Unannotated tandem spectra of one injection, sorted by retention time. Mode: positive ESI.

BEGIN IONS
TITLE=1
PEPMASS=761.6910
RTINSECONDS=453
498.3802 100
480.3643 35
499.3837 34
236.1522 16
500.3932 15
481.3677 6
237.1504 5
501.3942 4
144.1038 4
482.3793 2
END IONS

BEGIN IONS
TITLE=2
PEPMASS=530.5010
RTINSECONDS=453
276.2674 100
530.4940 56
259.2412 20
277.2726 19
277.1583 13
249.1297 9
260.2494 6
195.0790 5
235.1186 5
272.2591 5
END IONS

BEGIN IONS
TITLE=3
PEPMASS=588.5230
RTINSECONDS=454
495.2798 100
280.1276 97
545.5183 97
131.0497 90
530.1528 90
181.1021 83
312.2027 79
251.1524 69
549.3890 69
105.0698 66
END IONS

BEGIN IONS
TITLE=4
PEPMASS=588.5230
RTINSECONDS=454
298.2776 100
162.0691 72
535.8473 68
238.1605 53
199.1340 51
148.0757 49
195.1354 49
147.1175 47
507.3542 47
163.0744 45
END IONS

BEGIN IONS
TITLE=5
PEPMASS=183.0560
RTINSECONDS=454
100.9583 100
153.0694 81
155.0880 81
121.1005 57
102.9489 55
168.0901 42
166.0644 38
139.9886 37
141.9845 32
99.9623 27
END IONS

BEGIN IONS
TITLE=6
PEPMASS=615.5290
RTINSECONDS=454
337.2700 100
105.0664 98
261.2126 92
356.3405 90
598.4918 89
597.4867 85
384.3404 85
335.2162 81
123.1151 69
541.4362 69
END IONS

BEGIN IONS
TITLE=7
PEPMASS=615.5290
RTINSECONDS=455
261.2152 100
243.2158 83
427.3626 77
241.1920 69
555.3755 61
417.3345 58
435.3448 54
559.4736 51
143.0890 48
597.5033 48
END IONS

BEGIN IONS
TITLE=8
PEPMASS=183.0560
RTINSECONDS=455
100.9564 100
169.0831 95
155.0840 84
168.0916 62
153.0743 40
141.9880 35
102.1106 27
101.9525 19
142.0775 15
141.0759 14
END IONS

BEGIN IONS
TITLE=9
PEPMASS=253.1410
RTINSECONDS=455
237.1640 100
197.1318 37
238.1681 34
145.0995 27
211.1494 25
157.0997 20
181.1063 17
209.1376 14
173.1319 14
91.0544 12
END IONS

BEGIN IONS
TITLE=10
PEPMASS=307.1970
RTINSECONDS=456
183.1146 100
162.1387 90
195.1181 88
267.0107 83
211.1474 51
251.1874 45
265.0177 43
251.1735 40
171.1151 39
209.1276 35
END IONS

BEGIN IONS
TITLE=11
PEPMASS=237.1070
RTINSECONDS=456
181.1005 100
195.1198 68
221.1302 56
209.1333 50
195.9343 42
195.0793 40
195.0941 37
193.1033 33
197.1278 31
166.0854 22
END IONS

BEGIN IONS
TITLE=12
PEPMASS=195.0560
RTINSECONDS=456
165.0729 100
182.1080 76
180.0902 50
167.0831 37
169.0958 37
179.0809 31
181.1123 29
182.0984 28
138.0596 26
168.0965 21
END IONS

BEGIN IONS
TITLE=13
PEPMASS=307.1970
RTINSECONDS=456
105.0704 100
265.0193 48
223.1505 46
197.1337 32
209.1285 31
183.1187 31
185.1320 31
252.1831 31
195.1136 27
183.1060 27
END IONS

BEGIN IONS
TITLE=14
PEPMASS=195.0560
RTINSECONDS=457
138.0641 100
167.0868 70
180.0901 69
182.1099 65
141.0669 46
155.0875 34
182.0682 23
143.0844 22
166.0735 22
165.0712 20
END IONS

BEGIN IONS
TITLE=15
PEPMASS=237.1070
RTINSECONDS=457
181.1015 100
195.1070 94
195.1248 63
209.1296 47
170.1066 26
197.1365 22
169.0954 21
196.1182 19
210.1465 13
221.1311 13
END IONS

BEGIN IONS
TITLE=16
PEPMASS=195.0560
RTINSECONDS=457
165.0728 100
182.1042 77
183.1187 42
143.0870 41
169.0953 40
169.1058 35
167.1362 28
180.0936 25
156.0915 24
165.1352 23
END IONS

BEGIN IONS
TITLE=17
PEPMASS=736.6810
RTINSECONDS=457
474.3767 100
498.3791 49
475.3806 23
456.3681 21
480.3613 16
236.1481 16
499.3790 12
480.3817 11
457.3716 10
481.3706 7
END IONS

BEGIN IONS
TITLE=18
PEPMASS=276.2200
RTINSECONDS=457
259.2405 100
208.1252 72
201.0451 70
236.1436 44
175.1399 42
93.0689 28
217.1033 26
135.1216 24
82.0626 21
91.0514 20
END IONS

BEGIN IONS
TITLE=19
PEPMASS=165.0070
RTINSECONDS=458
127.0553 100
153.0753 77
154.0786 65
124.0439 33
152.0601 29
141.0663 27
154.0879 26
153.0660 12
END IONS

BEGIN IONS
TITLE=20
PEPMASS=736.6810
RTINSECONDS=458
474.3787 100
498.3748 32
456.3713 28
475.3818 28
480.3661 19
457.3739 16
499.3822 10
480.3460 9
236.1453 9
476.3860 7
END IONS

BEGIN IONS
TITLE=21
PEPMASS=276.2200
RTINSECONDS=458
201.0457 100
259.2457 51
218.1955 46
202.1074 33
209.1274 32
259.1499 32
254.0661 30
251.1807 28
207.2115 25
217.1861 25
END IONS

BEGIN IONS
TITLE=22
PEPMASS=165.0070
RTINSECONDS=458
127.0514 100
152.0597 51
153.0657 43
END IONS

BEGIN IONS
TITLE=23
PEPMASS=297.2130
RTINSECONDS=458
145.1029 100
278.1401 41
281.0531 41
227.1750 33
232.1339 26
239.1717 24
163.1532 23
121.0961 22
130.0718 18
197.1348 15
END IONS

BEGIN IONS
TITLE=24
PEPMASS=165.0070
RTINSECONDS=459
152.0618 100
153.0705 86
154.0869 49
152.0530 24
127.0465 14
145.0677 14
END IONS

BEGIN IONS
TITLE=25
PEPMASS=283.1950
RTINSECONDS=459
187.1558 100
256.1465 76
145.0959 67
147.1161 47
185.1307 41
161.9733 35
157.1025 33
199.1507 33
241.9020 33
183.1256 29
END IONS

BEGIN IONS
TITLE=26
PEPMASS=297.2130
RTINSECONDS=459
227.1829 100
185.1349 52
131.0875 44
133.1039 41
175.1492 40
281.0584 31
278.1612 25
173.1364 21
171.1255 19
282.0482 18
END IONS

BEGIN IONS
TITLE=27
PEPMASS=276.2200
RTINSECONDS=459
201.0353 100
201.0460 96
259.2399 87
248.2441 68
262.1202 62
133.1046 60
259.1336 54
249.1777 48
191.0037 47
141.0675 43
END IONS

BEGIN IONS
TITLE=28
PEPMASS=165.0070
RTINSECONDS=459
127.0526 100
128.0577 87
154.0809 87
152.0589 81
153.0650 59
151.0515 43
135.0887 41
END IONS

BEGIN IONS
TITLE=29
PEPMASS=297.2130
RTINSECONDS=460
148.1248 100
256.2525 98
281.0452 87
105.0699 75
250.1713 71
127.1016 62
236.0161 57
255.2145 44
131.0833 42
199.1467 42
END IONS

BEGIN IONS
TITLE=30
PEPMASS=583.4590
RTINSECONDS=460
277.1537 100
533.4017 97
295.1707 71
309.1817 58
241.1557 55
277.1726 51
249.1624 44
197.0975 43
183.1110 39
207.1136 39
END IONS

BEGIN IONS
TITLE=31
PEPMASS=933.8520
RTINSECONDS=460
637.4741 100
639.5124 41
599.5071 16
653.4728 16
147.1147 15
491.3646 15
579.4548 15
319.2441 12
261.1856 12
69.0713 12
END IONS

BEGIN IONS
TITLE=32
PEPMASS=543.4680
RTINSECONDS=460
175.0860 100
176.0677 53
193.0927 34
525.4374 29
177.0751 20
175.0747 19
176.0810 19
193.1066 19
518.5219 10
490.1298 9
END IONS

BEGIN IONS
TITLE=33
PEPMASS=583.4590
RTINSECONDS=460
309.1750 100
277.1600 73
249.1569 73
565.4294 71
249.1282 59
533.3931 56
278.1598 56
279.1755 52
295.1702 49
221.1362 43
END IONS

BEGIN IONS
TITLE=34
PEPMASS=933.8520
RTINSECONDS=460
637.4764 100
638.4807 51
653.5054 29
653.4663 25
708.2864 18
917.4790 18
706.1078 16
597.4722 15
654.4678 13
598.4897 12
END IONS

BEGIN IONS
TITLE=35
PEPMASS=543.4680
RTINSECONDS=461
175.0851 100
193.0973 99
176.0740 85
146.0610 45
175.0973 40
525.4417 37
264.2657 20
421.0443 19
177.0747 17
176.0857 15
END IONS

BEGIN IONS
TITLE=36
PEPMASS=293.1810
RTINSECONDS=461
237.1644 100
183.1187 79
251.1809 77
227.1728 63
265.1895 56
225.1680 52
262.1686 50
264.2654 49
199.1398 39
185.1347 33
END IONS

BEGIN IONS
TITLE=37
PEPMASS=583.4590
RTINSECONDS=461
277.1579 100
309.1867 49
533.3932 45
145.0643 44
249.1689 33
197.0925 31
249.1283 30
565.4226 28
278.1652 28
567.4130 24
END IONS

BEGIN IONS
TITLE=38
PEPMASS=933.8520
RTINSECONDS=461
653.4603 100
637.4877 92
916.6989 45
295.2781 41
638.5162 38
654.4581 35
915.6364 31
639.4816 29
380.1599 26
381.2565 20
END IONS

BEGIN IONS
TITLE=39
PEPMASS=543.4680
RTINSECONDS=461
176.0713 100
193.0978 96
175.0835 61
176.0872 38
525.4526 18
526.4491 15
175.0968 15
527.4222 11
189.0624 10
179.0738 10
END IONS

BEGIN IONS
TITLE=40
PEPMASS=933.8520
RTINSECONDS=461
249.7328 100
637.4708 85
638.4797 76
851.7180 31
653.4821 29
639.3470 23
301.2094 18
326.1779 15
507.3748 15
916.6991 12
END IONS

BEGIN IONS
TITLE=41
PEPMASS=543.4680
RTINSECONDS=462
175.0877 100
176.0718 98
193.1004 58
285.0433 14
176.0923 13
202.0760 13
442.3056 9
164.0718 8
360.2162 7
525.4196 7
END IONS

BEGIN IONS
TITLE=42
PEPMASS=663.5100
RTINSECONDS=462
663.5061 100
495.2718 92
551.3360 91
623.5555 53
495.2529 37
608.3948 31
609.4008 31
607.3727 27
607.4056 27
102.1291 25
END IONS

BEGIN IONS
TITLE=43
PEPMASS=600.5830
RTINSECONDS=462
582.5483 100
583.5507 51
282.2741 27
582.5760 25
282.2894 19
564.5399 17
300.2929 16
301.3012 11
584.5510 11
527.4645 8
END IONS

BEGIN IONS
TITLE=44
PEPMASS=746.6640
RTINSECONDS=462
484.3654 100
498.3715 73
184.0751 69
480.3688 45
586.6872 34
746.6710 30
622.4987 27
498.3969 26
577.5184 24
466.3673 19
END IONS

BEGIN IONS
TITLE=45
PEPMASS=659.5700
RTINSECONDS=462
551.3268 100
641.4588 89
95.0808 71
377.2580 57
322.2394 56
303.2397 32
377.2766 25
275.2454 24
543.2316 24
621.4399 24
END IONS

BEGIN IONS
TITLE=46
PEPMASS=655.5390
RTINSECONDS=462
317.0886 100
375.2550 96
301.2152 93
303.2423 76
615.5279 67
339.3006 66
385.3894 59
377.2668 46
399.2168 45
280.1549 39
END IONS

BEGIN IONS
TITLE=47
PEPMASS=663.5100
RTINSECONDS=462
495.2648 100
551.3294 99
607.3908 99
663.5146 52
209.0728 40
252.1793 26
552.3328 26
608.4051 21
377.3369 21
351.1074 20
END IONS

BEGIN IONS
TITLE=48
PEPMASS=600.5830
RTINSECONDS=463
582.5507 100
583.5455 34
282.2737 32
300.2907 32
564.5311 19
584.5435 17
264.2716 14
265.2484 11
283.2785 8
584.5629 7
END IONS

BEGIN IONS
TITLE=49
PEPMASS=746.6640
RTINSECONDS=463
484.3615 100
484.3362 91
498.3820 81
498.4056 48
466.3470 43
746.6593 41
135.1068 29
485.3827 26
486.3586 25
499.3800 25
END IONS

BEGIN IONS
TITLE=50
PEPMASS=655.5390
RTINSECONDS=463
189.1266 100
602.4941 93
376.2567 83
511.1047 61
321.2249 59
507.4808 56
375.2512 55
245.1158 31
355.2928 31
339.2945 29
END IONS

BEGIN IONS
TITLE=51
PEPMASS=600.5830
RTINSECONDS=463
582.5451 100
282.2776 47
583.5469 44
564.5316 22
264.2717 20
265.2590 19
300.2962 18
584.5606 17
565.5350 8
221.1909 8
END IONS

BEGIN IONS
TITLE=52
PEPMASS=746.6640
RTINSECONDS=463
498.3849 100
725.2521 72
484.3675 69
499.3844 52
236.1490 42
717.3674 40
746.6625 29
576.5031 28
577.5271 26
485.3753 25
END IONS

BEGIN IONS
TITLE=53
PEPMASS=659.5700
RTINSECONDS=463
377.2586 100
321.2470 99
529.1578 98
378.2761 70
607.3949 66
495.2661 65
321.2333 58
458.0978 58
551.3305 58
280.1453 54
END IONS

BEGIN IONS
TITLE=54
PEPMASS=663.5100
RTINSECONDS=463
663.5162 100
622.5425 74
607.3959 72
440.1936 51
551.3307 49
323.1283 28
496.2615 26
610.4055 22
552.7636 17
183.1194 16
END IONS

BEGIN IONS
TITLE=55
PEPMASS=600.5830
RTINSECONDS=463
582.5452 100
583.5482 40
282.2800 29
283.2825 15
282.2679 13
300.2947 10
124.0849 9
565.5430 8
264.2735 7
547.5349 7
END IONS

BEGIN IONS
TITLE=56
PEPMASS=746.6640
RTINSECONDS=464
498.3788 100
484.3668 71
480.3679 48
466.3574 25
499.3882 23
184.0688 18
467.3674 16
123.1157 15
577.2647 15
498.5353 15
END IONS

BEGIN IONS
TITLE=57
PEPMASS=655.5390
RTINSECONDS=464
375.2563 100
624.4374 70
377.2762 59
109.1028 57
119.0895 56
379.3260 49
303.2315 45
339.2883 44
576.2693 36
194.1576 32
END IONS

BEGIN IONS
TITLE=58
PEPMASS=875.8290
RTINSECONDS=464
595.4698 100
596.4744 47
521.4338 36
597.4824 27
461.3434 18
239.1765 15
121.1033 15
522.4361 15
339.2883 15
539.4473 15
END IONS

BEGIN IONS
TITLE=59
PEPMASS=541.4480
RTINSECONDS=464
202.0865 100
160.0754 27
203.0911 12
219.1149 7
340.3755 2
499.4209 2
512.4054 2
89.0622 2
218.1026 1
161.0812 1
END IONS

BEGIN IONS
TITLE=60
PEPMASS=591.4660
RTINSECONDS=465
279.2317 100
312.1935 98
309.1801 83
277.1625 75
135.0831 58
183.0810 55
145.0652 54
281.1596 50
105.0585 48
215.0868 43
END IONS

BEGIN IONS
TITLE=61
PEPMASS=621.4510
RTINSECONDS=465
580.4404 100
153.1902 96
68.0545 80
619.4444 80
272.0764 69
171.0818 64
605.8739 51
57.0372 47
528.4642 47
263.2388 42
END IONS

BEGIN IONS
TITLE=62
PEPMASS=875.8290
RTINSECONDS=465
595.4707 100
596.4727 38
597.4868 35
521.4342 28
539.4465 23
522.4412 18
577.4599 16
503.4247 13
845.5046 12
801.6801 12
END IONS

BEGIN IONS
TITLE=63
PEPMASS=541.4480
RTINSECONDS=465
202.0867 100
160.0773 51
203.0916 17
219.1086 8
524.4158 6
499.4249 6
161.0795 5
500.4294 2
525.4049 2
219.1315 2
END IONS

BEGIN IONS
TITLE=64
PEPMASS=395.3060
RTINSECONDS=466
377.3125 100
341.0146 79
377.3324 71
269.1899 62
225.1717 56
215.1855 50
147.1210 48
173.1344 48
325.2886 47
351.3036 45
END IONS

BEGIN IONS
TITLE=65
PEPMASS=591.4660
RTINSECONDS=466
355.0731 100
309.1913 77
182.0686 68
252.1379 59
277.1600 57
196.1071 49
193.1046 46
219.1230 46
250.1662 46
280.1787 41
END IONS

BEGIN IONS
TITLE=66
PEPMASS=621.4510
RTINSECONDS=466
380.0966 100
579.5115 88
605.5044 87
580.4866 72
284.0944 69
580.4431 51
226.1816 37
469.3770 31
311.2117 29
367.1673 29
END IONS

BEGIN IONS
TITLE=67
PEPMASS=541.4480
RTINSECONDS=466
202.0863 100
160.0761 36
203.0896 12
219.1120 7
499.4422 3
499.4183 3
161.0804 2
524.4134 2
500.4293 2
190.0874 2
END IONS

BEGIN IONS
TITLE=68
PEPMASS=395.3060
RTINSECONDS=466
377.3290 100
321.2678 82
149.1373 79
378.3280 77
253.1962 46
135.1157 40
187.1483 39
297.2166 38
377.3036 38
293.2267 37
END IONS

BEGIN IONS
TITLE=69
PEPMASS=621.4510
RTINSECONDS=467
244.1518 100
621.4548 89
579.5137 48
284.0970 43
339.2747 41
602.5242 41
313.1793 40
223.1461 33
546.4941 31
175.0705 26
END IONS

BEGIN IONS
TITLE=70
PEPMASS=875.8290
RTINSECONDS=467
595.4722 100
521.4407 50
596.4803 41
597.4832 24
337.2762 16
593.4576 14
543.4103 12
423.3275 11
577.4569 11
857.6966 11
END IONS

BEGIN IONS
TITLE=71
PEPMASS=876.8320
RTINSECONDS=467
595.4670 100
596.4714 85
597.4914 31
539.4422 31
784.6440 27
81.0684 15
593.4471 15
600.4937 14
583.9667 13
521.4296 13
END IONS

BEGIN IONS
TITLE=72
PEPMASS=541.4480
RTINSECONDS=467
202.0864 100
160.0759 33
203.0885 17
219.1117 8
499.4309 5
524.4099 5
161.0786 3
190.0874 2
500.4267 2
499.4088 2
END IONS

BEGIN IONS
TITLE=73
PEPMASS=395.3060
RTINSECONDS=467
378.3158 100
257.2216 58
147.1160 53
171.1187 52
378.3264 40
211.1482 38
337.2938 38
338.2979 37
134.1009 36
133.1006 35
END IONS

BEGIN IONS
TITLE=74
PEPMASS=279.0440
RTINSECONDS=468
201.0482 100
183.1151 17
183.0796 13
235.1526 11
204.1894 10
251.1435 8
251.1775 8
195.0785 7
263.1547 7
201.0957 7
END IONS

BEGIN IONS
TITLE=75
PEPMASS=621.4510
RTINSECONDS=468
581.4440 100
581.3605 98
580.4263 71
621.4575 51
467.3738 43
501.4352 36
172.0335 33
578.5410 30
95.0834 29
244.1399 27
END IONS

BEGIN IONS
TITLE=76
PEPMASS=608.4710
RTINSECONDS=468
355.0676 100
277.1605 54
557.3994 34
356.0728 31
279.1741 30
309.1855 29
266.9973 26
249.1618 26
145.0638 23
221.0879 22
END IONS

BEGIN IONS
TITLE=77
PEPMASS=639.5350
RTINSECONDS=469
293.1320 100
385.2238 92
250.1608 81
362.1371 67
251.1797 64
183.1119 59
610.4553 50
320.2556 45
622.6038 35
600.5371 32
END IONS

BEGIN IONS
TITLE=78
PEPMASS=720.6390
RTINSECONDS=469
458.3424 100
498.3754 98
478.3530 86
642.4874 60
187.1095 45
613.4807 43
682.4297 38
468.3697 34
480.3670 32
534.2750 32
END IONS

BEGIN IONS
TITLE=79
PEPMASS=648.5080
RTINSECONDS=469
580.4366 100
581.4390 40
582.4329 6
351.2508 4
310.1263 4
377.2254 4
611.4883 3
481.0727 3
200.1020 3
308.1955 3
END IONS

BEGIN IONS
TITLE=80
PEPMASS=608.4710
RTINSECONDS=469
355.0714 100
356.0709 35
309.1862 32
277.1581 28
281.0536 27
249.1681 27
221.0854 23
267.0085 19
279.1758 19
145.0646 16
END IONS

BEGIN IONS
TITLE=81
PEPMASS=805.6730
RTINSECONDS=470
523.3259 100
622.4806 34
524.3206 34
262.2567 25
626.5865 20
623.4835 19
621.4863 18
647.3613 16
527.3936 16
623.5046 13
END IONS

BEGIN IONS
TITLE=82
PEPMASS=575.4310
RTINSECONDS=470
557.3890 100
131.0497 57
539.3721 51
145.0723 41
267.1847 40
185.0965 37
573.3740 37
209.0933 36
557.4146 32
389.2696 31
END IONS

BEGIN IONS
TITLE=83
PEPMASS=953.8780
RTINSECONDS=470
283.2685 100
671.4808 72
353.2764 53
311.2425 52
337.2769 52
209.0802 46
177.1120 40
375.2884 40
656.4795 31
141.1278 30
END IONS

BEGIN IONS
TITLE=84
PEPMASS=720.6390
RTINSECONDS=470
442.3522 100
460.3542 87
461.3623 64
480.3838 64
236.1503 57
459.3554 53
458.3420 43
406.2986 41
701.4824 39
705.2622 37
END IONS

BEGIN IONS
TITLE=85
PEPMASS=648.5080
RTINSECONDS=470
580.4370 100
581.4317 26
609.4771 17
99.0266 16
582.4419 16
315.1867 12
419.2224 10
632.5316 10
580.7111 8
607.4393 8
END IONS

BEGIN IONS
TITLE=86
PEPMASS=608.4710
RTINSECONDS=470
355.0694 100
221.0866 29
267.0034 24
281.0505 19
356.0732 16
249.1630 14
266.9880 13
400.9848 12
293.1376 10
591.4428 9
END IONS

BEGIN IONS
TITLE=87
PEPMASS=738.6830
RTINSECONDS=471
474.3782 100
475.3831 98
736.6091 90
457.3745 27
498.3766 27
456.3705 27
499.3834 24
236.1465 23
476.3885 15
480.3742 13
END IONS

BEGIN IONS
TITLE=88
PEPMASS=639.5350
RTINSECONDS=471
513.2138 100
306.2374 37
622.9583 30
206.0786 23
361.2733 22
311.1978 21
607.4362 21
251.1643 20
507.3011 19
190.0863 18
END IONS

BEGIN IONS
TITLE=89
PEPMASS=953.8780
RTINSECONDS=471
283.2663 100
671.4684 54
657.5127 41
673.5035 38
672.4846 28
826.3804 27
951.7115 17
150.1294 16
353.2411 16
433.3338 15
END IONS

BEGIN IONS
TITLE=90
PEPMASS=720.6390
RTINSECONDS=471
460.3656 100
458.3343 68
442.3454 43
350.2823 32
465.2731 29
645.4752 29
219.1645 27
137.0573 24
689.4669 24
351.2802 23
END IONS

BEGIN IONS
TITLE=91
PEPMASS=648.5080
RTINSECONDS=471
580.4335 100
581.4355 43
337.2784 32
580.4619 22
430.2255 22
607.4059 18
389.2313 17
165.0533 15
610.4987 13
227.0912 12
END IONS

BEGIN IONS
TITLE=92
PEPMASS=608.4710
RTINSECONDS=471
355.0719 100
221.0907 30
281.0524 23
267.0034 21
356.0711 19
279.1726 16
400.9855 14
593.4550 13
297.1873 10
309.1851 9
END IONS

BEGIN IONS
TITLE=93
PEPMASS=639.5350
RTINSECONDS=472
339.1192 100
608.4495 50
312.2136 39
623.3458 37
95.0885 32
366.3254 31
597.4404 31
157.0822 29
609.4469 29
515.2581 27
END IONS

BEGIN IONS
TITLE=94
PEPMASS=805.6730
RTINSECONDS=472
523.3381 100
621.4861 30
523.3095 26
624.5063 25
614.5703 22
623.5007 20
626.5955 15
747.5090 12
627.6021 11
262.2492 11
END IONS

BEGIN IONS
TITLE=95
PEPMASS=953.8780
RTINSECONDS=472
657.5031 100
283.2585 93
284.2683 83
231.2018 82
253.2016 62
543.4531 49
414.1994 46
226.1334 43
672.4351 38
671.4568 37
END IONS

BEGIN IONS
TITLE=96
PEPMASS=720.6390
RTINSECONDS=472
458.3388 100
431.3082 93
579.4567 65
459.3589 56
496.3712 51
616.5099 48
496.3491 48
236.1436 43
461.3852 43
460.3631 39
END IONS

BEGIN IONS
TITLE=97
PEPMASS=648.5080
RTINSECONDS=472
580.4282 100
608.4539 27
581.4274 25
555.8916 23
611.4639 14
173.1408 13
611.4811 13
335.2160 12
574.3678 12
610.4630 12
END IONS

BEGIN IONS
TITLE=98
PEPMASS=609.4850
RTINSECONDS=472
355.0680 100
281.0529 44
267.0019 32
356.0700 30
357.0666 28
279.1740 27
221.0811 18
400.9900 13
147.0657 12
559.4088 12
END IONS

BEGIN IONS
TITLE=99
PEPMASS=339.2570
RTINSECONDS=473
240.2373 100
135.1129 94
301.0737 92
246.2309 92
297.1945 87
69.0702 85
209.1910 63
246.0985 59
310.2146 54
191.1730 52
END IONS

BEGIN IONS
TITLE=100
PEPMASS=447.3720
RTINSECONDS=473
165.0889 100
139.0771 61
371.3026 44
82.0767 38
181.0837 36
406.1305 25
165.1052 18
185.1357 17
409.3400 17
191.1453 15
END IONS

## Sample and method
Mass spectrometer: Xevo TQ MS
Study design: Pure cultures of the hyperparasitic fungus Lecanicillium psalliotae were grown on different solid substrates (oats, brown rice, white rice, coffee) to compare their metabolite profiles. Runs include blanks and a pooled QC.
Run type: blank
Data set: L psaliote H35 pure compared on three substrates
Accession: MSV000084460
